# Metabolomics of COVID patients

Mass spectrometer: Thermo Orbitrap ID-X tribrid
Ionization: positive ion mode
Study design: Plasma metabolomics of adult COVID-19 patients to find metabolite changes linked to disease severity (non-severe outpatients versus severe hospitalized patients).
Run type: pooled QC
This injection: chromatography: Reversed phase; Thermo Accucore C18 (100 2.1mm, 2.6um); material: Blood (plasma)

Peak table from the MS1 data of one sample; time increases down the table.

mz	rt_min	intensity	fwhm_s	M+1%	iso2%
539.313	11.47	1.3e6	5	53	-
450.812	11.47	1.1e6	7	62	-
531.324	11.47	3.6e5	5	40	-
280.650	11.47	3.1e5	5	-	-
370.802	11.47	2.4e5	8	-	-
339.141	11.47	2.4e5	14	-	-
355.173	11.47	2.2e5	14	-	-
249.257	11.47	2.2e5	7	-	-
81.070	11.47	2.1e5	9	-	-
387.275	11.47	2.1e5	10	-	-
369.300	11.47	2.0e5	9	-	-
272.657	11.47	1.8e5	6	-	-
329.157	11.47	1.6e5	10	-	-
101.060	11.47	1.6e5	7	-	-
637.955	11.48	6.7e5	5	69	-
549.454	11.48	5.6e5	8	90	-
173.535	11.48	5.0e5	9	-	-
104.107	11.48	3.3e5	9	-	-
337.162	11.48	2.7e5	13	-	-
566.430	11.48	2.6e5	6	-	-
461.241	11.49	1.7e6	9	24	39
267.268	11.49	9.4e5	8	-	-
468.289	11.49	3.5e5	5	-	-
95.324	11.49	2.9e5	8	-	-
205.082	11.49	2.3e5	9	-	-
95.325	11.49	2.3e5	7	-	-
109.101	11.49	2.1e5	10	-	-
570.355	11.49	1.9e5	7	-	-
101.096	11.50	9.9e5	9	-	-
736.597	11.50	4.6e5	4	94	-
130.965	11.50	2.0e5	4	-	-
123.117	11.50	1.9e5	8	-	-
459.240	11.50	1.9e5	12	-	-
70.981	11.51	1.3e6	3	-	-
361.322	11.51	7.2e5	8	-	-
100.076	11.51	3.5e5	190	-	-
297.131	11.51	3.1e5	27	-	-
737.600	11.51	3.0e5	5	-	-
299.295	11.51	2.3e5	7	-	-
464.239	11.51	2.0e5	6	-	-
